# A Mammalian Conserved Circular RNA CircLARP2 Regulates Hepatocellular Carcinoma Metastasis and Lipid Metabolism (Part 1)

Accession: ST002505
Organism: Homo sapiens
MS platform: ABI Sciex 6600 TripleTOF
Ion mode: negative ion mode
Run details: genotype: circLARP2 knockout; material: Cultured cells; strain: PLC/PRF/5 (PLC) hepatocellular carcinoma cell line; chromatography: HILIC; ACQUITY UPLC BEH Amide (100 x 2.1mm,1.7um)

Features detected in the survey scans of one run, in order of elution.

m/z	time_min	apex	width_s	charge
1119.910	16.71	1.5e5	14	-
713.999	16.71	1.0e5	10	-
1135.865	16.71	9.9e4	11	1
1067.877	16.72	8.0e5	9	1
1517.970	16.72	7.7e5	14	1
1093.893	16.72	5.9e5	10	1
1041.861	16.72	3.6e5	8	1
1511.952	16.72	3.3e5	11	-
1349.954	16.72	2.2e5	8	1
1580.943	16.76	1.3e5	12	-
1465.935	16.76	1.2e5	7	1
1512.960	16.78	3.4e5	11	1
1120.913	16.78	1.6e5	12	-
1543.986	16.81	5.4e5	10	1
232.932	16.81	2.2e5	74	-
1537.965	16.81	1.9e5	10	1
1533.948	16.83	1.9e5	13	1
1611.974	16.83	1.4e5	11	1
1560.957	16.83	1.3e5	15	-
1605.955	16.85	9.5e4	9	-
1502.016	16.87	2.8e5	9	1
848.775	16.87	2.2e5	6	1
1411.968	16.87	2.0e5	9	-
822.759	16.87	1.8e5	6	1
1389.985	16.89	6.8e5	9	1
1437.982	16.89	5.1e5	10	1
1107.909	16.89	2.8e5	10	1
779.681	16.89	1.5e5	6	1
1505.959	16.89	1.1e5	8	1
1463.999	16.90	8.9e5	9	1
1081.893	16.90	4.1e5	9	1
1531.986	16.92	2.1e5	9	1
1055.878	16.92	1.7e5	7	1
1468.035	16.94	6.2e5	10	1
1490.022	16.94	1.6e5	6	1
1149.880	16.94	9.1e4	9	1
452.924	16.96	1.4e5	9	-
1388.007	16.99	1.1e5	7	1
1519.985	17.01	3.4e5	11	1
1561.964	17.01	1.6e5	10	1
1536.973	17.01	1.3e5	13	1
1587.975	17.01	9.7e4	15	1
1493.970	17.03	4.0e5	10	1
1377.983	17.03	3.1e5	9	1
1613.992	17.03	1.4e5	12	1
1509.951	17.03	1.4e5	7	1
1487.953	17.03	1.3e5	7	1
1514.982	17.03	1.2e5	9	1
848.775	17.05	5.3e5	5	1
1546.002	17.05	4.1e5	10	1
874.791	17.05	2.4e5	5	1
1539.985	17.05	1.5e5	10	1
701.498	17.05	1.1e5	5	2
1189.912	17.07	2.4e5	9	1
727.514	17.07	1.8e5	7	2
714.506	17.07	1.7e5	5	2
1482.045	17.08	6.0e5	10	1
1163.897	17.10	5.7e5	8	1
1137.881	17.10	2.4e5	8	1
1231.884	17.10	1.7e5	8	1
1085.879	17.10	1.3e5	6	1
1505.033	17.10	1.0e5	11	1
1418.017	17.16	5.9e5	10	1
1445.036	17.16	5.4e5	10	1
1470.049	17.17	3.8e5	9	1
1467.020	17.17	1.6e5	9	-
368.891	17.17	1.3e5	9	-
520.912	17.17	1.1e5	6	-
333.939	17.17	9.6e4	8	-
265.952	17.17	9.1e4	10	-
310.932	17.19	6.3e5	26	1
384.937	17.19	4.8e5	9	1
378.920	17.19	4.1e5	12	-
238.932	17.19	3.0e5	10	-
306.920	17.19	3.0e5	9	-
452.925	17.19	2.5e5	8	-
374.908	17.19	1.7e5	9	-
446.908	17.19	1.6e5	10	-
332.923	17.19	1.4e5	11	-
300.903	17.19	1.4e5	9	-
232.915	17.19	1.2e5	11	-
218.983	17.19	1.1e5	32	-
1492.038	17.19	1.1e5	8	1
439.890	17.19	1.1e5	10	-
240.929	17.19	9.8e4	10	-
308.917	17.19	9.6e4	9	-
442.896	17.19	8.8e4	6	-
304.915	17.21	2.1e5	43	-
303.915	17.21	1.1e5	36	-
1177.913	17.23	1.4e5	7	1
1135.941	17.23	1.3e5	9	1
876.806	17.23	9.2e4	7	1
850.790	17.23	9.0e4	5	1
1109.925	17.25	6.8e5	9	1
1083.909	17.25	3.8e5	9	1
865.709	17.26	1.5e5	9	1
875.738	17.28	9.6e5	7	1
901.754	17.28	7.9e5	7	1
849.722	17.28	3.1e5	5	1
1433.035	17.30	5.3e5	9	1
1460.054	17.30	2.4e5	11	1
256.956	17.30	2.0e5	59	-
891.725	17.30	1.4e5	10	1
1484.063	17.32	2.4e5	11	1
927.770	17.34	2.6e5	10	1
1149.956	17.35	1.4e5	10	1
361.165	17.35	9.4e4	23	1
876.806	17.37	9.4e4	5	1
928.837	17.37	9.2e4	9	1
1191.928	17.39	4.4e5	8	1
1165.913	17.39	3.9e5	5	1
306.920	17.39	1.6e5	14	-
299.920	17.39	1.4e5	44	-
1259.916	17.39	1.4e5	5	1
323.222	17.39	1.3e5	27	-
351.253	17.39	1.2e5	18	1
1233.900	17.39	1.2e5	5	1
1113.910	17.39	1.2e5	8	1
446.908	17.39	9.4e4	13	-
902.822	17.39	9.3e4	8	1
1087.896	17.41	1.2e5	6	1
242.944	17.43	1.1e6	101	-
933.759	17.43	2.0e5	7	1
1132.872	17.43	1.6e5	8	1
233.931	17.43	1.6e5	297	-
953.786	17.43	1.1e5	12	1
889.754	17.45	4.0e5	7	1
915.770	17.45	2.8e5	8	1
863.738	17.45	1.5e5	7	1
226.967	17.46	2.1e5	72	1
336.943	17.46	1.1e5	54	-
384.937	17.48	4.6e5	13	1
452.925	17.48	2.9e5	10	1
332.923	17.48	1.2e5	15	-
930.853	17.50	3.6e5	6	1
956.869	17.50	2.8e5	6	1
294.954	17.50	1.2e5	73	-
362.942	17.50	1.0e5	71	-
420.908	17.50	1.0e5	12	-
1111.941	17.52	4.0e5	6	1
1137.957	17.52	2.0e5	6	1
904.838	17.52	1.9e5	5	1
1134.885	17.52	1.1e5	11	1
935.775	17.53	1.7e5	5	1
230.956	17.53	1.3e5	62	-
1108.872	17.53	1.1e5	6	1
919.757	17.55	1.5e5	10	1
893.740	17.55	1.4e5	10	-
249.979	17.57	7.8e5	111	-
285.910	17.57	1.1e5	39	-
877.754	17.59	6.3e5	7	1
209.927	17.59	1.4e5	167	-
894.744	17.63	1.0e5	10	1
918.854	17.64	1.6e5	7	1
930.853	17.66	3.2e5	6	1
955.801	17.66	2.9e5	8	1
904.837	17.66	1.5e5	5	1
944.869	17.66	1.2e5	13	-
1151.973	17.66	9.3e4	8	1
1125.957	17.68	7.3e5	8	1
981.817	17.68	9.3e4	8	1
917.786	17.72	3.5e5	7	1
943.801	17.72	2.6e5	8	1
891.770	17.72	1.3e5	9	1
351.253	17.73	1.2e5	10	-
303.915	17.73	9.2e4	10	-
323.222	17.75	1.4e5	10	1
1174.941	17.75	9.7e4	7	1
958.885	17.77	4.6e5	4	1
932.869	17.77	3.9e5	6	1
861.759	17.77	1.1e5	8	1
945.873	17.77	9.3e4	13	-
1086.888	17.79	1.3e5	8	1
957.817	17.85	7.8e5	8	1
905.786	17.86	7.2e5	6	1
983.833	17.88	1.7e5	8	1
879.766	17.88	1.2e5	13	-
958.885	17.90	3.5e5	7	-
960.898	17.92	3.1e5	7	1
932.869	17.92	3.1e5	6	1
887.775	17.92	1.4e5	6	1
861.759	17.92	1.0e5	6	1
971.833	17.96	1.3e5	7	1
889.790	17.97	5.6e5	6	1
945.817	17.97	1.9e5	7	1
919.801	17.97	1.1e5	7	1
863.775	17.99	5.8e5	6	1
853.746	17.99	1.1e5	6	1
915.806	17.99	1.1e5	8	1
880.766	17.99	8.7e4	7	1
837.759	18.01	9.9e4	6	1
946.885	18.01	9.7e4	12	-
975.820	18.07	1.3e5	6	1
985.849	18.08	4.6e5	7	1
1011.864	18.08	1.4e5	7	1
949.804	18.08	1.3e5	7	1
959.833	18.10	6.4e5	6	1
933.817	18.10	3.5e5	6	1
962.912	18.12	9.7e4	11	1
973.849	18.20	1.0e5	6	1
891.806	18.21	3.3e5	6	1
917.822	18.21	2.1e5	7	1
881.778	18.23	1.2e5	6	1
1013.880	18.27	3.4e5	6	1
987.864	18.29	3.0e5	6	1
1003.851	18.29	1.4e5	7	1
977.835	18.31	1.3e5	7	1
961.849	18.31	9.1e4	7	1
333.940	18.34	8.9e4	7	-
919.838	18.43	9.7e4	6	1
1041.911	18.47	2.3e5	6	1
1032.886	18.47	9.9e4	7	1
1015.896	18.49	2.8e5	7	1
1005.867	18.49	1.4e5	6	1
989.880	18.51	1.4e5	7	1
265.952	18.56	1.3e5	8	-
333.940	18.56	1.3e5	7	-
300.903	18.56	8.9e4	9	-
1262.016	18.64	2.2e5	6	1
1043.927	18.68	1.6e5	6	1
1017.911	18.70	1.4e5	4	1
221.155	18.77	9.1e4	195	-
364.879	18.79	8.8e4	7	-
323.911	18.79	8.8e4	7	-
323.222	18.82	2.2e5	32	-
379.270	18.86	1.4e5	202	-
283.265	18.88	2.2e5	72	-
377.275	18.92	2.2e5	164	-
255.234	18.92	2.1e5	95	-
351.253	18.95	1.8e5	32	-
1358.220	18.99	1.0e5	6	1
265.149	19.08	2.5e5	196	-
225.898	19.10	3.8e5	253	-
857.679	19.10	2.4e5	4	1
859.694	19.10	2.1e5	4	1
832.610	19.10	1.7e5	4	1
744.559	19.10	1.4e5	4	1
239.950	19.10	1.4e5	245	-
742.543	19.10	1.2e5	4	1
790.600	19.10	1.0e5	4	1
390.871	19.10	9.5e4	4	-
716.527	19.10	9.2e4	4	1
236.106	19.12	1.4e5	196	-
361.165	19.16	1.3e5	165	-
325.186	19.26	5.1e5	179	-
297.154	19.50	1.7e5	179	-
220.147	19.67	9.2e4	195	-
326.189	19.83	1.1e5	149	-
311.170	20.07	5.2e5	179	-
339.202	20.07	3.6e5	179	-
312.174	20.20	1.1e5	164	-
419.322	20.63	9.1e4	89	-
230.901	20.67	1.1e5	132	-
255.923	20.68	1.1e5	122	-
207.837	20.76	2.0e5	130	-
227.895	20.81	1.1e5	254	-
215.869	20.83	2.3e5	183	-
205.840	20.85	2.2e5	130	-
379.158	20.85	9.9e4	149	-
393.174	20.87	9.5e4	144	-
228.904	20.88	1.7e5	123	-
217.866	20.90	1.4e5	183	-
323.911	20.96	2.2e5	123	-
313.882	20.96	1.0e5	120	-
288.860	20.97	1.2e5	122	-
286.863	20.97	1.2e5	120	-
357.880	21.01	1.5e5	92	-
299.920	21.06	4.1e5	139	-
296.892	21.08	3.4e5	124	-
208.065	21.08	9.9e4	141	-
298.889	21.10	2.6e5	123	-
350.947	21.10	9.3e4	107	-
325.908	21.10	8.8e4	121	-
391.899	21.12	1.8e5	80	-
366.876	21.12	1.8e5	108	-
322.895	21.12	1.7e5	128	-
434.864	21.12	1.4e5	39	-
238.932	21.14	8.0e5	140	-
367.908	21.14	4.6e5	34	1
364.879	21.14	2.7e5	122	-
265.952	21.14	2.4e5	139	-
292.988	21.14	1.8e5	52	-
502.852	21.14	1.7e5	18	-
425.867	21.14	1.3e5	30	-
435.896	21.15	2.8e5	23	-
240.930	21.15	2.7e5	140	-
500.855	21.15	2.3e5	21	-
432.867	21.15	2.1e5	66	-
527.875	21.15	1.7e5	12	-
374.908	21.17	1.0e6	25	1
333.940	21.17	4.3e5	63	-
401.927	21.17	3.8e5	23	-
568.843	21.17	2.3e5	16	-
636.831	21.17	2.3e5	11	-
360.976	21.17	2.2e5	27	-
704.819	21.17	2.2e5	16	-
390.884	21.17	1.9e5	17	-
570.840	21.17	1.8e5	13	-
638.828	21.17	1.6e5	10	-
459.887	21.17	1.5e5	52	-
595.863	21.17	1.4e5	13	-
503.884	21.17	1.3e5	11	-
706.816	21.17	1.1e5	10	-
731.837	21.17	9.7e4	20	-
517.936	21.17	8.8e4	15	-
578.872	21.19	9.8e5	17	1
510.884	21.19	9.5e5	18	1
662.833	21.19	3.2e5	18	-
469.916	21.19	3.0e5	23	-
605.892	21.19	2.7e5	16	-
458.871	21.19	2.7e5	16	-
356.942	21.19	2.2e5	21	-
564.939	21.19	1.8e5	20	-
772.807	21.19	1.5e5	21	-
528.855	21.19	1.3e5	14	-
663.851	21.19	1.2e5	11	-
720.793	21.19	1.0e5	9	-
553.877	21.19	9.9e4	24	-
584.816	21.19	9.7e4	15	-
774.806	21.19	9.5e4	14	-
799.823	21.19	9.1e4	24	-
652.805	21.19	9.0e4	10	-
442.896	21.21	9.5e5	20	1
646.860	21.21	7.6e5	18	1
714.848	21.21	6.7e5	16	1
537.905	21.21	3.6e5	16	-
526.857	21.21	3.0e5	19	-
673.878	21.21	2.4e5	15	-
331.002	21.21	1.6e5	19	-
620.852	21.21	1.5e5	15	-
664.831	21.21	1.4e5	13	-
621.864	21.21	1.3e5	17	-
596.843	21.21	1.1e5	16	-
689.851	21.21	1.1e5	17	-
485.889	21.21	1.0e5	26	-
856.769	21.21	9.5e4	8	-
867.810	21.21	9.2e4	19	-
468.899	21.22	1.0e6	18	-
332.924	21.22	8.6e5	21	-
782.836	21.22	5.5e5	15	1
439.890	21.22	4.8e5	23	-
264.936	21.22	3.9e5	33	-
594.845	21.22	3.4e5	14	-
918.812	21.22	3.1e5	15	-
402.887	21.22	2.2e5	9	-
428.964	21.22	2.0e5	23	-
560.906	21.22	1.7e5	11	-
303.915	21.22	1.4e5	172	-
840.794	21.22	1.3e5	20	1
404.884	21.22	1.3e5	10	-
398.989	21.22	1.2e5	15	-
798.892	21.22	1.2e5	6	-
466.977	21.22	1.2e5	14	-
628.893	21.22	1.2e5	12	-
690.885	21.22	1.2e5	14	-
908.782	21.22	1.1e5	22	-
918.893	21.22	1.0e5	13	-
571.872	21.22	9.5e4	11	-
510.967	21.22	9.5e4	15	-
976.771	21.22	9.2e4	17	-
470.875	21.22	8.8e4	9	-
986.881	21.22	8.8e4	8	-
536.887	21.24	1.1e6	18	-
672.862	21.24	8.0e5	16	-
876.826	21.24	4.9e5	14	1
507.878	21.24	3.5e5	19	-
371.903	21.24	3.2e5	30	-
730.822	21.24	2.9e5	18	-
798.810	21.24	2.7e5	19	-
643.854	21.24	2.7e5	18	-
492.918	21.24	2.1e5	16	-
424.930	21.24	2.1e5	19	-
288.954	21.24	2.0e5	25	-
646.943	21.24	1.9e5	11	-
496.952	21.24	1.9e5	24	-
934.787	21.24	1.8e5	18	1
714.929	21.24	1.7e5	10	-
782.918	21.24	1.6e5	11	-
578.955	21.24	1.6e5	10	-
1064.815	21.24	1.6e5	14	-
1002.773	21.24	1.3e5	13	1
543.876	21.24	1.3e5	20	1
758.872	21.24	1.3e5	11	-
263.014	21.24	1.2e5	21	-
732.864	21.24	1.2e5	11	-
846.812	21.24	1.1e5	14	-
617.881	21.24	1.0e5	10	-
908.865	21.24	9.7e4	11	-
866.880	21.24	9.2e4	11	-
914.800	21.24	9.0e4	13	-
860.852	21.26	8.5e5	13	1
400.911	21.26	8.3e5	20	1
740.850	21.26	7.9e5	15	-
575.866	21.26	3.0e5	17	-
741.864	21.26	1.9e5	14	-
809.852	21.26	1.7e5	14	-
915.804	21.26	1.7e5	13	-
475.889	21.26	1.7e5	23	-
850.904	21.26	1.4e5	11	-
651.875	21.26	1.3e5	18	-
